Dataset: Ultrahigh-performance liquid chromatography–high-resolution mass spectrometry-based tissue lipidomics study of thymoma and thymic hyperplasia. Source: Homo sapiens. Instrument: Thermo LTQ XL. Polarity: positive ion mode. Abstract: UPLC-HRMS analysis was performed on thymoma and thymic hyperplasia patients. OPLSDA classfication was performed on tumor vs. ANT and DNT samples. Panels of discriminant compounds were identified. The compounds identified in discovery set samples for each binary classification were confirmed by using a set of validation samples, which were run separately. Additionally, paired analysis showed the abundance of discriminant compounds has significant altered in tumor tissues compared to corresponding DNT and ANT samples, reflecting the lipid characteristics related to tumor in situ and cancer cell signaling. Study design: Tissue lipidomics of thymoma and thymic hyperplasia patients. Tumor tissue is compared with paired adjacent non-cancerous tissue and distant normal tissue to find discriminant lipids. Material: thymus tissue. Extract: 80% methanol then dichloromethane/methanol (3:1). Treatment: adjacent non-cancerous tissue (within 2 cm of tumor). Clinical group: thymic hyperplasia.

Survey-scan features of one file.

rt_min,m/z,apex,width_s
7.95,102.127,3.0e5,9
7.97,568.565,3.1e6,14
7.97,610.183,8.3e5,13
7.99,177.033,1.1e5,10
7.99,121.122,1.0e5,12
8.04,113.107,1.0e5,16
8.06,102.127,3.0e5,11
8.08,102.127,3.0e5,9
8.08,768.590,2.9e5,14
8.08,121.122,1.0e5,8
8.08,756.553,9.1e4,11
8.13,794.606,3.2e5,14
8.13,177.033,1.0e5,17
8.13,118.086,7.7e4,17
8.17,113.107,9.9e4,20
8.19,102.127,3.0e5,4
8.22,102.127,3.0e5,4
8.26,594.581,2.6e5,12
8.28,102.127,3.0e5,14
8.28,772.584,1.7e5,12
8.28,788.542,9.6e4,25
8.28,118.086,7.7e4,16
8.32,174.160,8.4e4,71
8.33,810.600,2.5e5,15
8.33,834.600,1.5e5,13
8.40,121.122,1.0e5,4
8.44,736.542,2.8e5,18
8.45,708.511,4.0e6,18
8.45,680.480,2.1e6,14
8.45,663.453,2.7e5,12
8.50,744.590,4.9e5,15
8.50,121.122,1.2e5,19
8.54,102.127,2.8e5,10
8.54,732.552,9.0e4,13
8.57,770.605,2.4e5,13
8.59,177.033,1.0e5,17
8.59,113.107,9.6e4,12
8.64,102.127,2.9e5,21
8.68,636.555,1.1e5,11
8.69,608.524,1.0e5,20
8.76,538.518,8.0e5,13
8.76,583.576,2.5e5,11
8.80,734.603,9.0e4,4
8.86,734.571,1.3e7,17
8.88,731.608,9.7e5,16
8.88,121.122,1.2e5,10
8.93,102.127,1.8e5,11
8.93,792.552,1.8e5,12
8.96,760.612,8.4e4,16
8.99,760.585,1.1e7,17
8.99,102.127,1.9e5,11
9.05,810.601,5.6e6,15
9.05,121.122,1.2e5,11
9.07,836.615,2.7e5,14
9.12,634.540,7.8e5,14
9.17,662.571,4.9e5,16
9.17,113.107,8.4e4,22
9.20,102.127,2.3e5,9
9.22,121.122,1.1e5,9
9.22,113.107,8.9e4,5
9.32,102.127,2.8e5,5
9.32,113.107,9.5e4,12
9.37,102.127,2.8e5,5
9.41,102.127,2.6e5,4
9.48,813.617,1.1e5,17
9.51,786.601,1.0e7,18
9.51,102.127,2.5e5,16
9.60,121.122,1.2e5,20
9.65,718.538,4.9e5,16
9.65,748.584,8.0e4,18
9.71,768.555,3.5e6,15
9.76,794.567,1.6e5,13
9.85,113.107,9.3e4,27
9.88,102.127,2.9e5,16
9.92,733.621,7.7e4,14
9.95,102.127,3.0e5,8
9.95,113.107,9.5e4,14
10.05,102.127,3.0e5,3
10.09,102.127,3.0e5,7
10.09,113.107,9.2e4,6
10.18,121.122,9.9e4,5
10.19,684.203,8.0e5,16
10.19,102.127,2.7e5,5
10.19,748.584,1.4e5,16
10.21,744.554,1.6e6,17
10.21,812.617,1.1e6,18
10.25,121.122,1.0e5,18
10.28,790.559,2.0e5,32
10.36,774.600,1.1e5,16
10.36,121.122,9.4e4,9
10.37,102.127,3.1e5,12
10.47,113.107,9.2e4,14
10.49,118.086,7.6e4,18
10.50,720.590,6.1e5,21
10.52,102.127,3.0e5,7
10.52,113.107,9.4e4,9
10.52,174.160,7.7e4,37
10.54,746.606,5.0e5,26
10.54,121.122,1.0e5,10
10.56,177.033,1.0e5,35
10.69,796.620,8.2e4,17
10.71,596.597,1.2e6,17
10.71,688.586,9.4e4,14
10.71,784.584,9.3e4,16
10.75,118.086,7.7e4,16
10.78,102.127,3.4e5,11
10.84,121.122,1.0e5,7
10.86,113.107,9.8e4,26
10.93,770.570,3.8e5,18
10.93,177.033,1.1e5,21
10.93,118.086,8.4e4,7
10.95,102.127,3.5e5,11
10.95,174.160,8.6e4,21
11.02,121.122,1.0e5,19
11.04,838.631,1.5e5,17
11.06,622.612,1.2e5,16
11.08,102.127,3.3e5,11
11.08,113.107,9.6e4,15
11.21,102.127,3.1e5,7
11.21,121.122,9.6e4,9
11.21,118.086,7.7e4,20
11.25,177.033,1.1e5,15
11.27,638.570,4.8e5,18
11.29,772.620,1.0e5,19
11.29,113.107,9.7e4,14
11.29,760.584,9.6e4,15
11.31,610.540,4.4e5,17
11.31,102.127,3.0e5,5
11.34,102.127,3.0e5,3
11.42,121.122,9.7e4,12
11.44,636.556,9.6e5,18
11.44,664.587,8.2e5,19
11.49,665.590,3.7e5,18
11.49,177.033,1.0e5,9
11.49,113.107,9.3e4,27
11.51,102.127,3.1e5,17
11.53,121.122,8.9e4,8
11.53,113.107,8.5e4,8
11.59,102.127,2.7e5,8
11.62,177.033,1.0e5,25
11.68,762.601,1.9e6,22
11.75,759.639,1.2e6,23
11.75,113.107,8.1e4,10
11.80,796.584,2.0e5,15
11.84,121.122,1.1e5,7
11.86,102.127,2.7e5,13
11.87,788.617,3.0e6,23
11.89,811.668,3.8e5,21
11.89,102.127,2.7e5,12
11.96,102.127,2.9e5,4
11.96,113.107,8.9e4,11
12.00,121.122,1.1e5,26
12.02,785.654,6.0e5,22
12.11,102.127,3.0e5,4
12.20,814.631,1.7e5,32
12.20,174.160,8.6e4,6
12.20,118.086,7.6e4,13
12.22,102.127,3.2e5,8
12.28,113.107,9.4e4,22
12.30,102.127,3.4e5,6
12.39,174.160,8.7e4,11
12.41,102.127,3.6e5,12
12.43,113.107,9.4e4,6
12.47,174.160,8.9e4,17
12.47,118.086,8.1e4,17
12.51,102.127,3.5e5,5
12.51,113.107,1.0e5,10
12.53,121.122,1.0e5,6
12.58,620.596,1.3e5,20
12.60,102.127,3.4e5,10
12.66,177.033,1.1e5,23
12.68,102.127,3.1e5,7
12.76,746.570,8.2e5,21
12.89,121.122,1.1e5,10
12.89,113.107,9.3e4,7
12.93,121.122,9.8e4,17
12.93,174.160,8.6e4,21
12.95,102.127,3.5e5,13
12.97,118.086,8.3e4,18
13.02,177.033,1.1e5,34
13.04,102.127,3.5e5,7
13.12,102.127,3.6e5,8
13.14,174.160,9.1e4,19
13.14,118.086,8.3e4,14
13.20,102.127,3.7e5,12
13.26,102.127,3.4e5,6
13.28,121.122,8.5e4,7
13.32,102.127,3.5e5,5
13.35,102.127,3.5e5,8
13.35,177.033,1.0e5,5
13.35,121.122,9.6e4,17
13.37,118.086,7.8e4,9
13.39,113.107,9.9e4,19
13.43,758.222,4.8e5,20
13.43,102.127,3.6e5,5
13.43,177.033,1.1e5,20
13.43,174.160,9.1e4,19
13.45,773.652,1.1e5,22
13.53,118.086,7.8e4,14
13.55,102.127,3.5e5,8
13.62,113.107,9.5e4,10
13.66,102.127,3.6e5,10
13.74,102.127,3.7e5,8
13.80,799.668,1.0e5,17
13.86,102.127,3.5e5,11
13.86,748.621,1.8e5,18
13.95,640.586,2.6e5,12
13.97,612.555,2.1e5,11
14.04,624.628,5.1e5,11
14.04,638.571,4.8e5,11
14.04,666.603,4.5e5,12
14.06,102.127,3.5e5,9
14.08,113.107,8.5e4,69
14.09,102.127,3.6e5,4
14.11,177.033,1.2e5,5
14.11,429.404,1.1e5,275
14.13,102.127,3.9e5,6
14.13,436.341,1.2e5,136
14.15,578.586,2.2e5,8
14.15,623.644,7.9e4,8
14.20,102.127,3.5e5,5
14.29,813.685,4.4e6,14
14.29,121.122,2.1e5,34
14.32,790.631,2.2e5,7
14.32,816.646,1.5e5,11
14.38,787.670,1.0e7,9
14.38,647.458,1.8e5,7
14.38,594.581,1.5e5,7
14.39,102.127,2.9e5,8
14.39,646.612,1.2e5,9
14.44,620.597,4.2e5,7
14.44,606.618,3.5e5,8
14.46,665.655,1.4e5,6
14.51,622.612,4.5e5,7
14.52,102.127,3.4e5,5
14.54,177.033,1.4e5,28
14.56,648.629,7.9e5,9
14.56,102.127,3.5e5,6
14.56,708.613,3.2e5,7
14.56,680.581,1.5e5,6
14.56,810.681,1.3e5,7
14.58,774.600,9.1e4,7
14.59,121.122,2.3e5,8
14.59,734.628,1.1e5,5
14.63,102.127,3.7e5,4
14.63,784.666,3.6e5,6
14.63,121.122,2.5e5,4
14.65,815.699,2.1e5,6
14.65,908.769,9.7e4,6
14.68,102.127,3.8e5,9
14.70,789.685,4.5e5,8
14.71,832.241,5.5e5,6
14.78,801.685,2.0e6,8
14.78,102.127,3.5e5,4
14.80,121.122,2.9e5,21
14.82,634.612,8.0e4,6
14.84,642.602,2.5e5,8
14.85,614.571,2.2e5,7
14.87,636.628,8.6e4,6
14.89,640.586,1.1e5,6
14.91,102.127,4.0e5,13
14.91,708.510,8.3e4,33
14.92,632.633,1.5e5,6
14.92,177.033,1.4e5,51
14.92,118.086,9.1e4,67
14.94,102.127,3.8e5,6
14.96,651.675,2.2e5,6
14.98,606.617,6.6e5,7
14.99,102.127,3.9e5,5
15.03,772.273,9.7e4,12
15.03,841.713,8.8e4,8
15.08,815.701,8.2e6,8
15.10,622.613,7.9e5,7
15.10,667.670,2.0e5,6
15.10,885.661,7.6e4,8
15.11,121.122,3.5e5,9
15.11,634.648,1.9e5,7
15.13,648.628,6.1e5,11
15.13,693.686,1.7e5,11
15.13,710.628,1.6e5,6
15.13,682.596,9.2e4,7
15.18,650.643,4.8e5,7
15.19,102.127,4.1e5,14
15.21,906.258,9.2e4,6
15.23,812.697,2.4e5,6
15.25,118.086,9.6e4,21
15.30,121.122,3.3e5,6
15.30,817.715,2.8e5,7
15.35,121.122,3.3e5,7
15.35,829.714,1.2e5,7
15.37,636.628,1.6e5,6
15.40,916.795,1.5e5,13
15.40,888.763,7.5e4,13
15.42,642.602,2.0e5,9
15.42,670.633,1.4e5,7
15.42,942.811,1.3e5,12
15.42,914.779,1.1e5,15
15.49,121.122,3.4e5,9
15.51,634.649,2.5e5,6
15.51,846.292,2.4e5,7
15.54,764.675,8.7e4,7
15.56,102.127,4.7e5,27
15.56,132.101,8.8e4,98
15.58,118.086,1.0e5,16
15.61,650.644,5.9e5,7
15.61,121.122,3.8e5,10
15.61,695.701,1.3e5,5
15.61,843.730,9.5e4,7
15.66,177.033,1.4e5,15
15.66,132.101,9.0e4,6
15.70,102.127,4.6e5,4
15.73,918.811,2.0e5,12
15.73,177.033,1.3e5,15
15.73,890.779,9.1e4,17
15.75,102.127,4.9e5,7
15.75,944.826,1.0e5,13
15.77,121.122,3.4e5,4
15.79,132.101,8.7e4,21
15.86,121.122,3.8e5,10
15.86,920.311,2.8e5,7
15.86,920.769,9.7e4,6
15.86,103.111,9.1e4,89
15.88,102.127,4.5e5,4
15.91,102.127,4.7e5,11
15.93,766.691,1.2e5,7
15.93,738.659,7.8e4,8
15.96,792.707,2.5e5,7
15.96,764.676,1.9e5,8
15.98,102.127,4.5e5,4
15.98,818.722,1.9e5,9
16.00,790.691,1.5e5,9
16.00,177.033,1.2e5,7
16.02,844.738,3.2e5,7
16.02,816.707,2.8e5,7
16.03,121.122,3.6e5,5
16.05,118.086,9.2e4,5
16.07,121.122,3.9e5,6
16.09,870.753,3.4e5,6
16.09,842.723,3.0e5,7
16.12,868.740,5.4e5,8
16.12,177.033,1.2e5,36
16.14,894.756,1.4e6,7
16.14,922.786,1.1e6,7
16.14,102.127,4.3e5,7
16.14,103.111,9.3e4,10
16.16,121.122,4.7e5,9
16.16,994.329,1.9e5,7
16.16,118.086,9.8e4,28
16.16,132.101,8.3e4,9
16.19,829.707,1.0e6,6
16.19,892.777,6.1e5,7
16.22,102.127,4.7e5,7
16.22,121.122,4.1e5,7
16.29,102.127,4.6e5,4
16.29,948.800,1.8e5,6
16.31,121.122,4.1e5,4
16.31,920.770,3.0e5,6
16.31,766.692,2.8e5,9
16.31,794.722,2.8e5,7
16.33,820.737,6.0e5,6
16.33,102.127,4.6e5,12
16.34,818.725,1.1e6,9
16.34,792.709,6.3e5,9
16.38,844.741,2.4e6,8
16.43,896.772,7.2e6,7
16.43,870.756,5.0e6,9
16.43,924.801,2.6e6,9
16.43,102.869,9.6e4,6
16.44,121.122,5.2e5,5
16.44,102.127,3.5e5,5
16.44,102.757,1.5e5,4
16.46,920.769,3.2e5,7
16.46,946.783,1.3e5,7
16.47,132.101,8.0e4,16
16.49,103.111,1.1e5,19
16.54,780.707,2.2e5,11
16.54,886.785,1.4e5,6
16.54,808.738,1.4e5,9
16.55,858.755,2.7e5,6
16.55,948.800,2.4e5,8
16.55,834.754,1.7e5,8
16.55,884.770,1.7e5,6
16.55,832.739,1.4e5,11
16.57,806.723,2.8e5,10
16.57,976.831,8.1e4,6
16.59,922.787,1.1e6,6
16.59,950.817,6.1e5,5
16.59,102.127,4.8e5,16
16.64,768.707,1.2e5,9
16.65,794.724,8.2e5,8
16.67,875.784,1.3e6,8
16.69,846.757,7.8e6,7
16.69,820.740,3.2e6,7
16.69,100.090,3.8e5,5
16.70,873.746,1.3e5,6
16.71,872.772,2.7e7,7
16.71,898.786,1.9e7,7
16.71,926.816,3.1e6,9
16.71,100.090,4.7e5,8
16.71,100.202,1.7e5,9
